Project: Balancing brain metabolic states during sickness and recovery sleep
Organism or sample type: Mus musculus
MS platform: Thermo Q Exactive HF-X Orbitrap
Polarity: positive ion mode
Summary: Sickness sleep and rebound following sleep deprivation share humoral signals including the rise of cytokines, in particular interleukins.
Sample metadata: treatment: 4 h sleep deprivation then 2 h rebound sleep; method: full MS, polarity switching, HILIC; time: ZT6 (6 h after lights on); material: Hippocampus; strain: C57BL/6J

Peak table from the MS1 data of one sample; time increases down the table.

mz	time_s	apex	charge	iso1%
113.0597	497	5.4e5	-	-
155.1066	497	5.4e5	-	-
206.1023	497	5.4e5	-	-
138.0550	497	5.3e5	-	-
166.0863	497	5.2e5	-	-
95.0492	497	5.1e5	-	-
218.1021	497	4.7e5	-	-
81.0699	497	4.7e5	-	-
105.0699	497	4.7e5	-	-
211.0966	497	4.6e5	-	-
185.1170	497	4.6e5	-	-
124.0394	497	4.5e5	-	-
99.0552	497	4.3e5	-	-
123.0804	497	4.3e5	-	-
109.0648	497	4.1e5	-	-
188.1281	497	4.0e5	-	-
96.0444	497	3.8e5	-	-
142.0863	497	3.8e5	-	-
171.1016	497	3.5e5	-	-
177.0909	497	3.5e5	-	-
111.0552	497	3.5e5	-	-
109.0284	497	3.5e5	-	-
98.0600	497	3.4e5	-	-
110.0600	497	3.2e5	-	-
244.1178	497	3.0e5	-	-
154.0862	497	2.9e5	-	-
135.0804	497	2.9e5	-	-
246.1333	497	2.7e5	-	-
132.1019	498	3.8e6	1	4
212.0893	498	1.3e6	-	-
187.0601	498	1.2e6	-	-
212.0699	498	1.1e6	-	-
222.0970	498	1.1e6	-	-
169.0494	498	8.1e5	-	-
240.1075	498	7.1e5	-	-
212.0871	498	6.4e5	-	-
123.0440	498	4.1e5	-	-
159.0652	498	3.8e5	-	-
302.0706	498	3.7e5	-	-
279.0473	498	3.7e5	-	-
205.0706	498	3.3e5	-	-
141.0546	498	3.2e5	-	-
302.9946	498	3.0e5	-	-
124.0869	499	5.0e6	1	5
290.1342	499	2.4e6	1	11
308.0906	499	2.1e6	1	14
212.0896	499	1.6e6	-	-
193.9977	499	9.8e5	-	-
298.0393	499	7.4e5	-	-
198.9531	499	6.4e5	-	-
233.1495	499	3.7e5	-	-
382.1146	499	3.1e5	-	-
387.0700	499	3.1e5	-	-
346.1063	499	2.9e5	-	-
131.1178	499	2.9e5	-	-
378.0831	499	2.7e5	-	-
265.0849	500	2.8e6	1	12
364.1167	500	1.3e6	-	-
212.1207	500	1.0e6	-	-
574.0942	500	9.6e5	1	21
120.0760	500	9.1e5	-	-
361.0567	500	8.2e5	-	-
199.0211	500	6.0e5	-	-
168.0767	500	5.6e5	-	-
484.1458	500	5.1e5	-	-
383.0388	500	4.4e5	-	-
263.0023	500	3.2e5	-	-
284.0796	500	3.2e5	-	-
542.1516	500	3.0e5	-	-
276.9982	500	2.7e5	-	-
296.0972	501	1.6e6	1	12
194.0659	501	1.6e6	-	-
360.1495	501	1.3e6	1	17
95.0127	501	1.0e6	-	-
84.0444	501	7.6e5	-	-
141.0181	501	7.4e5	-	-
480.1147	501	6.2e5	-	-
85.0284	501	5.4e5	-	-
203.1389	501	5.3e5	-	-
304.0829	501	4.4e5	-	-
365.1599	501	2.7e5	-	-
198.0971	502	4.0e6	1	6
124.0726	502	1.9e6	-	-
148.0038	502	1.7e6	-	-
118.1226	502	9.2e5	-	-
212.1027	502	6.1e5	-	-
124.0790	502	4.3e5	-	-
301.1076	502	3.4e5	-	-
125.0872	502	3.4e5	-	-
304.1496	502	3.3e5	-	-
113.0233	502	2.8e5	-	-
107.0653	504	5.5e6	-	-
128.0176	504	2.6e6	1	17
78.0671	504	2.6e6	-	-
245.0800	504	1.9e6	-	-
212.1011	504	1.2e6	-	-
398.0328	504	4.2e5	-	-
301.9854	504	3.8e5	-	-
622.7870	504	3.2e5	-	-
127.0801	504	3.0e5	-	-
773.0764	505	9.9e5	-	-
276.1915	505	9.2e5	-	-
495.1089	505	7.9e5	-	-
620.1232	505	6.4e5	-	-
523.0471	505	6.4e5	-	-
265.0722	505	4.2e5	-	-
247.1286	505	4.0e5	-	-
250.0905	506	4.9e5	-	-
552.0828	506	4.4e5	-	-
170.0576	507	5.5e6	-	-
241.1293	507	3.0e6	1	13
125.0710	507	2.0e6	1	10
124.9994	507	1.5e6	-	-
810.1319	507	4.5e5	-	-
212.1046	507	3.0e5	-	-
191.1025	508	5.2e6	-	-
127.0208	508	2.7e6	-	-
751.0941	508	2.4e6	1	32
98.9838	508	1.1e6	-	-
442.1276	509	1.6e6	-	-
102.1277	509	1.3e6	-	-
814.5991	509	8.8e5	-	-
877.6087	509	4.8e5	2	150
250.0851	509	3.8e5	-	-
126.0110	510	5.4e6	-	-
126.0250	510	3.7e6	1	13
876.1085	510	2.2e6	1	40
126.0320	510	1.8e6	-	-
174.0871	510	1.5e6	-	-
627.0809	510	1.4e6	-	-
813.6016	510	9.5e5	2	88
168.0517	510	9.1e5	-	-
129.0909	510	7.0e5	-	-
127.0212	511	6.2e6	-	-
361.0868	511	3.7e6	-	-
258.1265	511	2.1e6	-	-
86.0960	511	1.5e6	-	-
688.5866	511	1.1e6	-	-
185.0766	511	1.0e6	-	-
445.1625	511	9.8e5	-	-
258.0949	513	4.8e6	-	-
258.1398	513	4.7e6	1	29
233.1132	513	1.7e6	-	-
252.0361	513	1.4e6	-	-
698.0985	513	9.9e5	-	-
884.6208	513	5.3e5	-	-
108.0113	514	3.9e6	-	-
98.9840	514	3.0e6	-	-
283.1094	514	2.8e6	-	-
393.0769	514	2.5e6	-	-
86.0963	514	2.1e6	-	-
145.0442	514	1.4e6	-	-
378.0463	514	1.1e6	-	-
446.1587	515	4.5e6	1	17
261.6045	515	3.3e6	-	-
126.0182	515	3.3e6	-	-
518.0919	515	1.7e6	-	-
628.0750	515	1.7e6	-	-
83.0603	515	1.3e6	-	-
469.1973	515	1.1e6	-	-
768.1205	515	1.1e6	1	58
126.4343	515	8.3e5	-	-
166.0622	515	5.7e5	-	-
259.3196	516	3.3e6	-	-
256.9084	516	3.1e6	-	-
240.0995	516	1.1e6	-	-
169.0442	516	7.9e5	-	-
125.6114	516	7.6e5	-	-
336.0869	517	4.0e6	-	-
127.0189	517	2.6e6	-	-
230.0955	520	5.5e6	-	-
131.6364	521	4.9e6	-	-
215.0693	521	4.2e6	-	-
115.0501	523	2.7e6	-	-
131.6347	523	1.4e6	-	-
132.5204	525	2.4e6	-	-
72.0552	525	2.2e6	-	-
65.7858	525	1.6e6	-	-
479.1389	526	5.5e6	-	-
264.1429	526	3.0e6	-	-
65.7853	526	2.0e6	-	-
238.9864	527	1.1e6	-	-
132.5189	528	5.8e6	-	-
131.6365	528	5.0e6	-	-
343.1640	528	3.4e6	-	-
87.0787	528	2.9e6	-	-
349.0666	528	2.7e6	-	-
87.0160	528	1.3e6	-	-
87.0167	528	1.3e6	-	-
695.1322	529	4.1e6	-	-
72.0553	530	2.1e6	-	-
112.9997	530	1.5e6	-	-
261.1440	531	3.7e6	-	-
655.1532	531	1.3e6	-	-
255.1447	533	2.7e6	-	-
83.0603	534	5.3e6	-	-
110.0270	534	2.9e6	-	-
189.1232	534	2.7e6	-	-
147.0899	535	3.8e6	-	-
120.0654	535	2.4e6	-	-
